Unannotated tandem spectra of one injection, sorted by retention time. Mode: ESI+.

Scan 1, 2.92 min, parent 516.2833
	516.2825 (1000)
	513.7786 (51)
	513.2762 (74)
	309.1685 (42)
	307.1513 (113)
	307.1117 (40)
	305.1335 (68)
	233.0758 (99)
	211.1673 (191)
	209.1517 (47)
	193.1547 (45)
	144.0731 (43)
	133.0828 (49)
	89.0547 (51)

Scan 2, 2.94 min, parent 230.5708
	225.0651 (209)
	215.0216 (551)
	212.0952 (73)
	207.0536 (151)
	197.0115 (414)
	181.0367 (119)
	178.9979 (227)
	163.0251 (159)
	160.9895 (159)
	150.0602 (210)
	149.0551 (174)
	145.0132 (88)
	106.0322 (83)
	105.0292 (1000)

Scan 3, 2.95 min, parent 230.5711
	225.0638 (138)
	215.0199 (285)
	212.1002 (51)
	207.0531 (275)
	197.0117 (213)
	189.1056 (46)
	181.0398 (102)
	178.9990 (283)
	163.0249 (110)
	160.9884 (77)
	150.0633 (113)
	149.0586 (233)
	145.0129 (67)
	105.0293 (1000)

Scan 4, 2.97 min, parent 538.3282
	536.2844 (155)
	535.3113 (168)
	243.1482 (133)
	230.0662 (147)
	221.1358 (308)
	199.1246 (399)
	177.1096 (559)
	155.0983 (406)
	133.0830 (1000)
	124.0780 (169)
	123.0757 (136)
	113.0577 (101)
	89.0543 (568)
	87.0399 (102)

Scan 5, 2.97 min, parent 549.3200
	338.1085 (203)
	337.1955 (44)
	337.1556 (99)
	337.1049 (1000)
	233.0720 (94)
	232.1268 (33)
	210.1167 (49)
	188.1015 (39)
	177.1135 (63)
	166.0890 (111)
	144.0750 (33)
	133.0830 (117)
	126.1245 (36)
	89.0544 (116)

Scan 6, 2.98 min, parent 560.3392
	557.3029 (254)
	351.2127 (206)
	351.1783 (650)
	349.1613 (262)
	337.1057 (310)
	243.1499 (130)
	221.1395 (230)
	199.1232 (274)
	177.1096 (613)
	155.0966 (432)
	133.0826 (1000)
	124.0782 (419)
	89.0537 (502)
	87.0392 (165)

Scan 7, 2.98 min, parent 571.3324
	569.3217 (364)
	365.1363 (455)
	276.1540 (226)
	254.1360 (219)
	232.1290 (311)
	221.1358 (217)
	210.1151 (608)
	188.0992 (491)
	184.0707 (555)
	181.0476 (343)
	177.1107 (406)
	166.0881 (515)
	133.0825 (1000)
	89.0547 (708)

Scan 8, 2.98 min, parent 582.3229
	582.3224 (1000)
	580.3516 (42)
	579.8163 (49)
	579.3114 (97)
	571.3290 (34)
	421.1557 (24)
	365.1328 (26)
	351.1731 (27)
	337.1123 (49)
	267.1558 (34)
	177.1086 (60)
	144.0756 (24)
	133.0829 (108)
	89.0536 (96)

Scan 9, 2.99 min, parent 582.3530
	580.3477 (154)
	579.3138 (193)
	265.1668 (259)
	243.1500 (334)
	221.1362 (368)
	199.1245 (484)
	178.1134 (162)
	177.1085 (826)
	155.0974 (296)
	133.0828 (1000)
	131.0667 (175)
	124.0768 (183)
	89.0543 (697)
	87.0378 (150)

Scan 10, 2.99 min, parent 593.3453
	590.8143 (281)
	590.3126 (362)
	337.1014 (315)
	335.1876 (258)
	254.1422 (489)
	232.1275 (449)
	221.1389 (407)
	210.1141 (501)
	188.1015 (494)
	177.1097 (777)
	166.0879 (683)
	144.0744 (543)
	133.0823 (1000)
	89.0547 (874)

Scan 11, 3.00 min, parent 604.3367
	604.3358 (1000)
	602.3570 (59)
	601.8546 (36)
	601.3370 (33)
	594.3535 (28)
	593.8419 (24)
	593.3405 (24)
	394.1888 (23)
	337.1063 (23)
	188.1039 (28)
	166.0865 (24)
	133.0822 (29)
	89.0535 (46)
	83.0451 (21)

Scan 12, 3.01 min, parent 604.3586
	602.3644 (199)
	601.8521 (147)
	601.3177 (141)
	365.1957 (116)
	323.1529 (112)
	243.1532 (155)
	221.1376 (202)
	199.1185 (162)
	177.1102 (732)
	155.0964 (150)
	146.0918 (146)
	133.0828 (1000)
	124.0783 (187)
	89.0551 (523)

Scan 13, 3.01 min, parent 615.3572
	613.3500 (465)
	613.2237 (205)
	612.3495 (546)
	335.1812 (413)
	254.1412 (216)
	232.1299 (240)
	219.1179 (194)
	210.1137 (424)
	188.1022 (831)
	177.1071 (385)
	166.0887 (434)
	133.0812 (902)
	97.0614 (284)
	89.0551 (1000)

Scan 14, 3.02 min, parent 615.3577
	613.3449 (754)
	613.2283 (427)
	612.3403 (257)
	611.8321 (302)
	417.1607 (364)
	305.1370 (386)
	283.1702 (327)
	277.1077 (408)
	221.1349 (334)
	188.1036 (430)
	177.1126 (287)
	144.0740 (261)
	133.0827 (1000)
	89.0533 (478)

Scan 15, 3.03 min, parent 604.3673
	365.1882 (238)
	365.1360 (430)
	363.1744 (195)
	351.1746 (245)
	337.1089 (322)
	277.1031 (889)
	221.1377 (523)
	209.0853 (205)
	199.1286 (235)
	177.1110 (621)
	166.0935 (218)
	155.0917 (299)
	133.0821 (1000)
	89.0546 (584)

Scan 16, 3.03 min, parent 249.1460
	249.1447 (1000)
	241.1113 (69)
	236.1150 (67)
	227.1150 (127)
	226.0919 (62)
	224.0975 (67)
	215.0797 (69)
	209.1190 (69)
	197.0143 (67)
	192.0903 (87)
	189.1282 (64)
	153.0863 (67)
	139.0332 (79)
	99.0405 (87)

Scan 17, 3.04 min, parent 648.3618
	648.3599 (1000)
	646.3861 (93)
	645.8870 (152)
	637.3792 (66)
	443.1996 (57)
	365.1920 (80)
	338.1086 (87)
	337.1068 (516)
	305.1405 (77)
	221.1323 (59)
	199.1216 (57)
	177.1091 (100)
	166.0897 (104)
	133.0834 (287)

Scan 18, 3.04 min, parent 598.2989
	598.2988 (838)
	596.3448 (62)
	596.2768 (32)
	595.3410 (87)
	595.2802 (27)
	455.2629 (24)
	442.2693 (23)
	337.1196 (24)
	337.0936 (32)
	323.1819 (25)
	283.1699 (39)
	281.1303 (28)
	185.0746 (91)
	184.0715 (1000)

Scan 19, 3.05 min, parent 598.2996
	598.2990 (1000)
	596.3461 (133)
	596.2845 (35)
	595.3496 (143)
	595.2502 (35)
	577.3338 (33)
	416.1440 (24)
	351.1992 (26)
	337.1024 (43)
	305.1354 (25)
	245.1375 (32)
	225.0781 (23)
	185.0769 (49)
	184.0723 (722)

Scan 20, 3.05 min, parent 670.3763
	670.3723 (1000)
	668.4034 (96)
	668.3614 (81)
	667.8821 (94)
	667.3710 (246)
	659.3869 (116)
	351.2151 (99)
	351.1772 (121)
	221.1375 (116)
	199.1271 (100)
	177.1111 (291)
	133.0826 (227)
	131.0843 (89)
	102.0616 (100)

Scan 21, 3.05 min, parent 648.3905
	646.3384 (103)
	645.9090 (103)
	645.3360 (208)
	363.1740 (114)
	349.1974 (138)
	337.1946 (123)
	337.1060 (1000)
	335.1807 (171)
	305.1392 (111)
	177.1100 (321)
	155.0945 (114)
	133.0815 (343)
	131.0695 (133)
	89.0533 (415)

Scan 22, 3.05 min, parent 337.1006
	337.1046 (1000)
	335.1822 (187)
	319.1539 (18)
	317.1667 (18)
	246.1126 (17)
	244.0691 (14)
	237.1472 (18)
	237.0589 (23)
	235.1256 (19)
	200.0935 (15)
	180.1184 (14)
	153.0866 (20)
	151.0726 (22)
	123.0623 (16)

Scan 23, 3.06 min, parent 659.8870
	656.3513 (127)
	421.1972 (89)
	351.1830 (113)
	344.1091 (163)
	343.1027 (469)
	301.1873 (99)
	235.1352 (98)
	232.1275 (96)
	199.0559 (102)
	182.0544 (113)
	181.0475 (1000)
	177.1061 (87)
	133.0879 (154)
	89.0536 (218)

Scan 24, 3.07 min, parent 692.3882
	692.3865 (1000)
	690.4136 (109)
	689.9051 (86)
	383.2151 (97)
	381.1904 (98)
	379.1741 (109)
	365.1973 (125)
	351.1841 (188)
	335.1850 (96)
	219.1334 (86)
	177.1158 (137)
	143.0655 (78)
	133.0809 (123)
	89.0529 (131)

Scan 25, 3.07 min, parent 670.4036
	668.4092 (471)
	668.3554 (543)
	667.8956 (593)
	667.3641 (1000)
	667.3260 (500)
	353.1489 (507)
	351.2173 (429)
	224.1364 (471)
	221.1368 (450)
	207.1442 (400)
	177.1096 (679)
	141.0874 (429)
	133.0800 (885)
	89.0562 (514)

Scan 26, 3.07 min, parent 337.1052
	337.1050 (1000)
	335.1815 (149)
	335.1474 (60)
	320.1895 (19)
	319.1883 (18)
	317.1724 (13)
	292.1465 (13)
	291.0786 (12)
	249.1463 (25)
	217.8180 (14)
	202.0994 (11)
	176.0679 (19)
	171.0649 (12)
	151.0720 (11)

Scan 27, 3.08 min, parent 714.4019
	714.4012 (1000)
	712.4238 (136)
	711.9249 (237)
	711.3934 (136)
	711.3144 (91)
	703.9088 (82)
	397.1826 (87)
	389.1922 (95)
	351.2103 (92)
	232.1398 (87)
	177.1081 (86)
	143.0681 (80)
	133.0838 (156)
	79.0499 (100)

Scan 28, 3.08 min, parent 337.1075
	337.1055 (1000)
	335.1855 (178)
	335.1489 (60)
	319.1915 (23)
	301.1804 (27)
	293.1773 (12)
	266.0879 (14)
	265.1252 (12)
	250.1157 (15)
	240.0925 (15)
	191.1057 (17)
	177.0939 (13)
	152.9527 (14)
	140.0545 (12)

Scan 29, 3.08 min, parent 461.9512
	459.2453 (516)
	459.2059 (437)
	446.2475 (492)
	445.2655 (532)
	445.2062 (587)
	233.0716 (397)
	219.0948 (397)
	177.1096 (786)
	173.0570 (373)
	155.0978 (444)
	144.0775 (524)
	133.0842 (1000)
	102.0635 (500)
	89.0538 (683)

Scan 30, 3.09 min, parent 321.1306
	321.1305 (1000)
	319.1903 (41)
	319.1531 (134)
	319.1159 (65)
	311.1439 (22)
	305.1961 (37)
	303.1598 (30)
	293.1329 (22)
	265.1448 (32)
	247.0846 (27)
	227.1588 (20)
	163.1078 (40)
	141.0873 (22)
	123.0390 (43)

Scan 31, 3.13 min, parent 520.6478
	518.2850 (167)
	503.2636 (196)
	243.1457 (160)
	221.1260 (177)
	179.1042 (294)
	177.1085 (657)
	166.0898 (170)
	155.0948 (281)
	146.0919 (307)
	133.0823 (1000)
	126.1233 (173)
	124.0768 (203)
	102.0638 (203)
	89.0549 (506)

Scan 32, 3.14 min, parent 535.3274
	533.3029 (1000)
	533.2720 (983)
	532.3384 (256)
	532.2568 (290)
	335.0944 (244)
	323.1805 (382)
	265.1635 (256)
	199.1243 (353)
	177.1121 (307)
	155.1036 (269)
	144.0698 (244)
	133.0832 (697)
	124.0762 (365)
	89.0552 (966)

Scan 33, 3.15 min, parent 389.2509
	389.2521 (1000)
	387.1712 (36)
	378.2261 (21)
	373.1868 (27)
	351.1330 (25)
	337.1055 (29)
	305.0821 (28)
	291.1902 (19)
	264.0696 (20)
	223.0988 (20)
	149.0533 (27)
	131.0847 (18)
	121.0284 (19)
	83.0450 (30)

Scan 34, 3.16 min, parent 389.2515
	389.2525 (1000)
	371.2191 (22)
	369.1343 (18)
	353.2220 (14)
	351.2073 (15)
	346.2383 (18)
	339.0990 (20)
	334.2146 (16)
	317.1941 (15)
	305.0835 (22)
	250.1305 (15)
	229.0474 (15)
	225.1084 (15)
	149.0601 (15)

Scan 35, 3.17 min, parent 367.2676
	365.1920 (1000)
	365.1390 (634)
	353.1941 (120)
	349.1980 (114)
	267.1594 (80)
	251.1292 (88)
	249.1456 (102)
	207.0926 (68)
	191.1046 (102)
	123.0779 (105)
	123.0357 (82)
	117.0859 (63)
	115.0729 (88)
	99.0405 (108)

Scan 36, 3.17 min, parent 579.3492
	579.3481 (1000)
	577.3825 (259)
	577.3349 (773)
	577.3000 (566)
	577.2638 (342)
	365.1433 (172)
	351.1692 (175)
	267.1553 (247)
	223.1271 (194)
	221.1341 (329)
	199.1250 (212)
	177.1081 (262)
	141.0873 (172)
	133.0831 (624)

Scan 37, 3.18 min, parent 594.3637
	592.2913 (419)
	592.2277 (419)
	591.3190 (1000)
	591.2836 (587)
	417.1472 (374)
	337.1016 (684)
	309.1643 (400)
	227.1274 (484)
	189.1045 (426)
	184.0708 (665)
	181.0476 (458)
	169.0474 (387)
	133.0798 (748)
	109.0610 (432)

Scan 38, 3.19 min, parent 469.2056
	469.2044 (634)
	467.2607 (1000)
	466.2854 (94)
	466.2472 (113)
	435.2336 (115)
	409.2135 (95)
	365.1962 (94)
	351.1825 (148)
	265.1343 (87)
	261.1063 (103)
	253.1225 (94)
	249.1478 (85)
	197.1320 (103)
	169.0856 (84)

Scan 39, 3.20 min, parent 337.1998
	337.1989 (1000)
	335.1808 (422)
	320.1891 (30)
	317.2086 (45)
	299.1139 (27)
	280.1130 (30)
	277.1141 (26)
	273.1356 (37)
	237.1228 (27)
	210.1490 (35)
	181.0820 (28)
	175.1131 (43)
	131.0789 (29)
	119.0784 (41)

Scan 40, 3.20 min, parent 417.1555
	415.2034 (594)
	399.2004 (1000)
	243.1236 (489)
	231.1378 (322)
	213.1062 (280)
	210.1204 (329)
	192.0756 (371)
	191.0697 (685)
	187.0990 (301)
	183.1352 (419)
	181.0451 (322)
	167.0690 (755)
	155.1083 (343)
	151.1116 (301)

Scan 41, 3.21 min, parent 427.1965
	427.1963 (1000)
	425.2379 (275)
	425.2183 (246)
	424.2036 (52)
	409.2518 (57)
	393.2222 (102)
	391.2113 (63)
	289.1009 (47)
	257.0708 (52)
	219.1319 (55)
	187.1236 (58)
	149.0541 (70)
	143.1041 (77)
	127.1066 (49)

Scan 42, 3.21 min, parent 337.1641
	337.1619 (249)
	335.1815 (1000)
	335.1451 (154)
	317.1745 (56)
	275.1550 (69)
	269.1186 (56)
	258.1580 (55)
	210.1474 (49)
	193.0462 (47)
	145.0953 (49)
	143.1039 (64)
	124.1245 (56)
	121.0992 (49)
	121.0529 (69)

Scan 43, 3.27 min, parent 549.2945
	547.3652 (104)
	547.2839 (737)
	546.2899 (112)
	531.2528 (77)
	493.2412 (114)
	374.2051 (96)
	349.1838 (81)
	338.1039 (171)
	337.1019 (1000)
	305.1177 (77)
	233.0755 (186)
	203.1092 (159)
	151.0715 (114)
	107.0808 (114)

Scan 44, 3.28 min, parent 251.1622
	251.1609 (1000)
	224.1046 (66)
	218.0583 (63)
	191.1057 (60)
	190.0876 (66)
	188.0758 (88)
	183.0922 (93)
	180.1364 (96)
	175.1134 (77)
	169.0205 (63)
	163.0990 (82)
	153.0916 (69)
	85.0576 (85)
	79.0482 (93)

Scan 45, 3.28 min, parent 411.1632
	411.1662 (1000)
	409.2521 (328)
	409.2195 (392)
	409.1818 (177)
	391.2048 (106)
	377.2272 (70)
	375.2567 (66)
	367.1756 (75)
	351.1432 (148)
	193.1287 (74)
	183.0992 (75)
	149.0967 (159)
	143.1055 (108)
	127.0694 (92)

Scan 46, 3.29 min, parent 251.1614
	251.1604 (1000)
	240.1256 (33)
	229.1151 (41)
	228.1304 (32)
	208.0942 (36)
	206.0882 (39)
	195.0293 (31)
	178.1591 (34)
	171.1153 (31)
	169.0658 (35)
	161.0591 (50)
	135.1150 (29)
	133.0622 (35)
	118.0903 (32)

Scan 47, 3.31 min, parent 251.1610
	251.1597 (1000)
	239.0600 (52)
	238.0710 (56)
	235.1256 (64)
	233.1226 (54)
	232.0869 (50)
	223.1073 (52)
	213.0934 (58)
	211.0309 (68)
	209.0406 (62)
	175.0745 (70)
	144.0573 (52)
	98.1012 (50)
	83.0809 (62)

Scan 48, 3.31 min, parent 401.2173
	401.2206 (1000)
	399.3074 (131)
	399.2325 (173)
	399.1819 (109)
	383.2080 (90)
	365.2387 (94)
	233.0971 (133)
	227.1244 (190)
	189.1126 (153)
	189.0755 (210)
	171.0971 (163)
	157.0843 (224)
	149.0572 (912)
	89.0543 (246)

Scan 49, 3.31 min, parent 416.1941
	401.2664 (148)
	401.2185 (888)
	383.2047 (177)
	245.1377 (1000)
	233.1043 (203)
	231.1208 (914)
	227.1255 (640)
	213.1112 (439)
	193.0813 (174)
	189.0772 (153)
	171.1022 (293)
	157.0860 (184)
	149.0575 (683)
	125.0930 (136)

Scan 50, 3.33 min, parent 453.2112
	453.2092 (635)
	451.2655 (1000)
	450.2576 (36)
	450.2176 (45)
	433.2565 (49)
	393.2291 (89)
	349.2005 (34)
	335.1825 (161)
	275.1355 (31)
	265.1001 (31)
	251.1226 (32)
	223.1370 (33)
	209.0795 (81)
	163.1101 (33)

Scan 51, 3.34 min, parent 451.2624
	451.2665 (1000)
	449.2479 (510)
	448.3133 (35)
	415.2048 (33)
	393.2222 (106)
	393.1902 (31)
	377.1996 (44)
	336.1891 (58)
	335.1832 (236)
	334.1661 (44)
	265.1081 (40)
	251.1276 (35)
	233.0761 (33)
	209.0772 (37)

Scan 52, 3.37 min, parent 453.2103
	453.2110 (374)
	451.2664 (1000)
	450.2440 (51)
	435.2511 (37)
	434.2569 (32)
	433.2536 (55)
	393.2203 (75)
	387.2040 (26)
	377.1938 (39)
	337.2013 (30)
	335.1808 (84)
	309.1662 (128)
	251.1265 (53)
	169.0818 (24)

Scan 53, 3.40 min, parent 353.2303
	353.2311 (1000)
	351.2077 (188)
	351.1456 (23)
	337.2028 (21)
	315.1876 (22)
	293.1725 (29)
	209.1144 (44)
	197.1224 (25)
	197.0050 (23)
	151.1077 (23)
	139.1117 (25)
	127.0730 (28)
	125.0929 (25)
	123.0743 (21)

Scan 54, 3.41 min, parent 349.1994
	349.1983 (1000)
	347.1789 (102)
	347.1466 (203)
	347.1110 (31)
	331.2152 (23)
	291.1566 (19)
	288.1693 (16)
	265.1335 (18)
	212.0800 (20)
	209.1264 (16)
	173.1113 (24)
	153.0967 (16)
	125.0931 (24)
	121.0999 (18)

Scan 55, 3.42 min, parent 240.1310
	164.0756 (72)
	163.0730 (1000)
	123.0392 (22)
	117.0873 (123)
	105.0289 (180)

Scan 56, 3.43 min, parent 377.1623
	295.0872 (32)
	259.1022 (53)
	258.0998 (1000)
	206.0858 (28)
	197.0820 (59)
	160.9852 (22)

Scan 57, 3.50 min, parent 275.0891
	275.0894 (1000)
	273.1495 (110)
	265.1038 (54)
	262.1314 (42)
	258.1370 (54)
	231.1218 (62)
	230.1350 (64)
	202.0808 (54)
	201.0404 (56)
	163.0731 (76)
	151.0680 (58)
	148.0800 (46)
	141.0862 (116)
	121.0941 (76)

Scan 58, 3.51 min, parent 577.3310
	577.3340 (1000)
	575.3181 (768)
	559.3040 (120)
	541.2990 (120)
	521.3117 (111)
	377.2276 (87)
	365.1375 (325)
	338.1050 (284)
	337.1895 (90)
	337.1031 (925)
	309.1679 (103)
	267.1554 (216)
	262.1156 (90)
	261.1074 (417)

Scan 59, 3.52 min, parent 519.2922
	519.2972 (1000)
	517.2807 (560)
	517.2366 (147)
	516.2587 (62)
	501.2737 (81)
	281.1332 (63)
	279.1582 (110)
	245.1387 (59)
	233.1517 (64)
	209.1144 (89)
	207.1298 (103)
	155.1029 (75)
	143.1014 (64)
	125.0596 (67)

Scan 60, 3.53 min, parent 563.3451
	563.3531 (1000)
	561.3415 (763)
	561.2659 (249)
	560.2861 (105)
	387.2403 (89)
	361.1263 (76)
	351.1714 (89)
	345.2462 (73)
	338.1134 (100)
	337.1102 (129)
	323.1827 (120)
	175.1050 (70)
	149.0607 (107)
	125.0923 (65)

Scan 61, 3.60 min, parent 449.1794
	449.1785 (1000)
	447.2337 (260)
	430.2519 (54)
	429.2463 (94)
	411.2287 (40)
	333.0942 (48)
	307.1507 (43)
	282.1367 (33)
	279.1236 (35)
	249.1443 (43)
	249.1080 (43)
	245.1388 (37)
	241.1453 (74)
	227.1246 (53)

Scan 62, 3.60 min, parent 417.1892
	417.1883 (1000)
	415.2686 (100)
	415.2391 (94)
	415.2017 (195)
	401.2225 (60)
	399.2439 (101)
	397.2193 (72)
	363.2477 (60)
	335.1431 (60)
	269.0692 (72)
	245.1343 (60)
	213.1124 (72)
	200.0479 (66)
	133.0585 (76)

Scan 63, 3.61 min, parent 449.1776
	449.1784 (1000)
	447.2692 (77)
	447.2357 (68)
	429.2524 (123)
	411.2412 (47)
	333.0973 (50)
	259.1561 (31)
	245.1341 (57)
	241.1436 (55)
	227.1259 (69)
	193.1148 (38)
	189.1126 (35)
	165.0883 (21)
	133.0621 (39)

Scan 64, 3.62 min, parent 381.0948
	381.0951 (1000)
	379.2411 (78)
	379.2076 (289)
	379.1821 (185)
	365.1992 (42)
	364.2529 (43)
	233.0776 (188)
	223.1284 (42)
	211.1204 (47)
	181.0953 (48)
	157.0809 (55)
	149.0936 (40)
	143.0837 (39)
	133.0977 (40)

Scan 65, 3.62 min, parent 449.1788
	449.1786 (1000)
	447.2391 (49)
	430.2594 (10)
	429.2484 (41)
	411.2467 (13)
	333.0957 (43)
	259.1591 (14)
	245.1370 (17)
	242.1426 (9)
	241.1412 (23)
	233.0764 (14)
	227.1260 (20)
	223.1287 (12)
	133.0611 (24)

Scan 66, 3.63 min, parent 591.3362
	589.3024 (1000)
	573.3323 (486)
	571.3089 (527)
	533.3082 (383)
	477.2507 (365)
	415.2410 (360)
	388.2381 (342)
	387.2404 (595)
	369.2192 (261)
	349.2113 (428)
	337.1058 (779)
	294.1486 (266)
	227.1268 (838)
	171.0993 (333)

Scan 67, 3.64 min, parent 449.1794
	449.1788 (1000)
	447.2372 (110)
	431.2503 (20)
	429.2468 (51)
	393.0863 (19)
	351.2083 (27)
	333.0943 (26)
	249.1555 (16)
	241.1463 (23)
	227.1359 (17)
	193.1176 (16)
	193.0779 (18)
	149.0559 (79)
	149.0238 (29)

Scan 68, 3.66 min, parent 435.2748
	435.2731 (1000)
	433.3173 (27)
	433.2535 (275)
	417.2640 (28)
	381.2952 (24)
	377.1931 (21)
	355.2254 (23)
	317.2160 (25)
	295.1548 (21)
	281.1386 (22)
	249.1565 (21)
	227.1261 (25)
	189.1243 (22)
	121.0976 (35)

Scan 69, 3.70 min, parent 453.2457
	453.2432 (1000)
	451.2685 (684)
	437.2176 (81)
	435.2708 (73)
	377.2344 (70)
	335.1805 (83)
	267.1131 (94)
	235.1350 (89)
	211.1271 (69)
	195.0992 (75)
	171.1001 (69)
	155.1088 (76)
	145.0976 (76)
	123.0795 (71)

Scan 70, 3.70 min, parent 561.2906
	559.3217 (1000)
	559.2448 (375)
	543.2813 (200)
	525.2744 (196)
	447.2751 (210)
	415.2361 (205)
	397.2239 (238)
	373.1897 (254)
	353.0930 (177)
	349.2009 (191)
	261.1432 (277)
	245.1385 (240)
	227.1270 (701)
	201.1272 (200)

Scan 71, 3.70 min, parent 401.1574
	401.1563 (1000)
	399.3094 (248)
	399.2336 (371)
	391.1738 (74)
	365.2288 (91)
	270.0782 (118)
	257.1488 (101)
	209.0616 (72)
	207.1364 (80)
	189.1136 (69)
	173.1172 (101)
	159.1134 (158)
	145.0991 (99)
	119.0808 (76)

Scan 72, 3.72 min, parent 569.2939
	569.2930 (1000)
	567.3138 (237)
	566.3701 (126)
	566.3074 (47)
	533.2969 (32)
	401.2204 (31)
	293.2040 (34)
	261.1083 (29)
	251.1257 (36)
	245.1422 (42)
	227.1259 (33)
	219.1345 (29)
	191.1033 (32)
	125.0907 (32)

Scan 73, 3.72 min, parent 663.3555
	661.3887 (542)
	661.3558 (471)
	645.3480 (471)
	627.3452 (588)
	476.2550 (268)
	475.2534 (794)
	457.2451 (619)
	415.2311 (615)
	365.1996 (292)
	353.0981 (449)
	337.1063 (566)
	227.1296 (1000)
	189.1074 (252)
	171.0968 (259)

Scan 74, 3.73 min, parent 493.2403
	493.2399 (1000)
	491.2896 (187)
	491.2606 (225)
	490.2919 (60)
	490.2435 (72)
	488.1757 (38)
	477.3100 (52)
	473.3188 (38)
	329.1408 (45)
	328.1331 (45)
	319.1482 (40)
	247.1690 (45)
	143.1030 (47)
	121.0990 (39)

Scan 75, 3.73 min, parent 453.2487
	453.2466 (1000)
	451.2643 (214)
	451.2341 (130)
	450.2974 (30)
	450.2566 (22)
	433.2546 (22)
	417.2243 (29)
	227.1139 (29)
	211.1273 (29)
	198.0829 (34)
	175.1452 (27)
	153.0856 (25)
	151.1100 (23)
	125.0601 (25)

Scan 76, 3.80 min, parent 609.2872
	609.2868 (1000)
	607.3404 (130)
	607.3068 (141)
	606.3358 (54)
	549.2346 (154)
	489.2129 (69)
	435.2012 (76)
	423.1934 (47)
	421.1849 (79)
	365.1390 (85)
	281.1369 (45)
	211.0951 (51)
	209.0808 (38)
	195.1005 (38)

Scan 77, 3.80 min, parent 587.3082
	585.3763 (260)
	585.3104 (366)
	584.3198 (523)
	570.2903 (415)
	569.2986 (1000)
	527.2462 (210)
	413.2184 (357)
	399.2081 (446)
	383.2005 (441)
	338.1075 (202)
	245.1395 (255)
	227.1316 (371)
	213.1138 (231)
	189.1123 (289)

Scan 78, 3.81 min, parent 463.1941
	463.1933 (1000)
	461.3013 (37)
	461.2481 (103)
	460.3237 (22)
	347.1084 (23)
	341.1560 (37)
	313.1442 (20)
	305.1299 (23)
	245.1050 (28)
	243.0817 (55)
	183.1044 (23)
	147.1139 (21)
	123.1144 (24)
	101.0460 (23)

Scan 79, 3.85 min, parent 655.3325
	655.3316 (1000)
	653.3558 (279)
	653.3151 (256)
	652.3846 (76)
	652.3407 (227)
	437.2466 (79)
	437.1984 (66)
	417.2338 (66)
	338.1110 (164)
	337.0999 (177)
	316.2863 (145)
	279.2314 (84)
	227.1240 (110)
	225.1098 (73)

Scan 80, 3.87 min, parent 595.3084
	595.3090 (1000)
	593.3298 (644)
	592.4059 (104)
	592.3424 (110)
	581.3046 (39)
	575.3423 (49)
	574.2990 (47)
	351.2170 (120)
	349.1989 (44)
	347.1817 (45)
	269.1389 (84)
	227.1225 (50)
	193.1206 (46)
	167.1047 (46)

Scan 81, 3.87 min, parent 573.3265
	571.3155 (570)
	570.3337 (1000)
	555.3182 (228)
	553.2960 (311)
	397.2203 (162)
	387.2469 (197)
	385.2151 (185)
	383.2052 (304)
	369.2230 (168)
	337.1062 (171)
	261.1070 (187)
	243.1216 (173)
	227.1270 (410)
	191.1078 (133)

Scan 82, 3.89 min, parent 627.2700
	627.2631 (1000)
	625.3795 (321)
	625.3185 (805)
	625.2568 (340)
	625.0394 (153)
	624.3374 (193)
	624.0340 (545)
	610.3339 (155)
	609.3659 (113)
	457.1863 (180)
	367.2388 (115)
	337.1024 (138)
	227.1312 (127)
	189.1162 (142)

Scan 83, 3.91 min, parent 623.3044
	623.3043 (1000)
	621.4161 (199)
	621.3256 (58)
	620.3820 (37)
	558.0142 (100)
	540.0081 (151)
	477.9871 (47)
	475.9944 (33)
	455.9889 (24)
	437.2127 (26)
	435.1977 (41)
	393.9759 (29)
	289.9460 (28)
	245.9363 (29)

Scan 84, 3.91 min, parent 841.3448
	841.3455 (1000)
	839.3913 (19)
	838.4306 (15)
	837.4476 (32)
	783.3333 (32)
	782.3245 (67)
	781.3279 (165)
	721.3077 (54)
	662.2855 (18)
	661.2798 (35)
	601.2467 (14)
	481.2151 (22)
	400.2255 (17)
	247.1346 (15)

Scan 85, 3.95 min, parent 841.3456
	841.3439 (1000)
	839.4420 (25)
	783.3255 (29)
	782.3320 (89)
	781.3248 (191)
	723.3096 (16)
	722.3067 (25)
	721.3036 (70)
	662.2912 (15)
	661.2877 (16)
	601.2327 (13)
	541.2402 (20)
	481.2169 (13)
	279.1747 (21)

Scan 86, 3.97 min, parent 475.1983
	475.2053 (1000)
	473.3219 (194)
	473.2889 (238)
	473.2506 (570)
	455.2705 (164)
	415.1808 (155)
	355.1713 (151)
	321.1451 (133)
	317.1374 (153)
	193.0826 (467)
	163.0741 (958)
	149.0573 (945)
	149.0200 (203)
	117.0864 (369)

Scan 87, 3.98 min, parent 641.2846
	641.2847 (1000)
	639.3322 (306)
	638.3233 (81)
	625.3351 (56)
	623.3385 (48)
	454.1852 (89)
	453.1774 (157)
	451.2416 (52)
	398.1573 (48)
	263.0785 (60)
	245.0693 (46)
	227.1248 (113)
	227.0945 (52)
	227.0654 (83)

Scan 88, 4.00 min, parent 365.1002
	365.0982 (1000)
	363.2443 (146)
	363.2197 (146)
	363.1847 (110)
	287.1190 (103)
	255.0588 (240)
	241.1434 (155)
	237.0527 (173)
	198.9974 (278)
	191.1011 (108)
	180.9885 (794)
	153.0954 (108)
	149.0557 (184)
	99.0381 (101)

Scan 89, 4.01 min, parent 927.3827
	927.3831 (1000)
	925.4092 (10)
	923.4462 (13)
	869.3655 (20)
	868.3638 (45)
	867.3608 (101)
	807.3476 (37)
	748.3229 (9)
	747.3253 (17)
	687.2990 (10)
	627.2728 (9)
	437.1942 (11)
	365.2145 (10)
	305.1905 (11)

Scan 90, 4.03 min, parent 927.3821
	927.3834 (1000)
	925.4802 (14)
	923.4628 (11)
	869.3715 (13)
	868.3666 (50)
	867.3640 (156)
	808.3437 (9)
	807.3372 (48)
	747.3236 (24)
	687.3035 (11)
	627.2865 (10)
	507.2447 (10)
	365.2166 (9)
	181.1003 (14)

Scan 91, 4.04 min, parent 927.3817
	927.3821 (1000)
	925.4565 (14)
	925.3771 (13)
	923.5084 (14)
	869.3672 (13)
	868.3623 (52)
	867.3564 (124)
	808.3453 (16)
	807.3408 (44)
	687.2930 (15)
	627.2796 (16)
	425.2250 (12)
	365.2141 (13)
	305.1888 (13)

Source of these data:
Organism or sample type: Homo sapiens
Instrument: maXis
Study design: Pilot drug metabolism study in healthy human volunteers who received drugs used for CYP phenotype measurement. Urine, fecal and skin samples were collected and analysed by LC-MS, with blood samples at timed points after dosing.
This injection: clinical group: healthy; material: skin
Dataset: DrugMetabolism
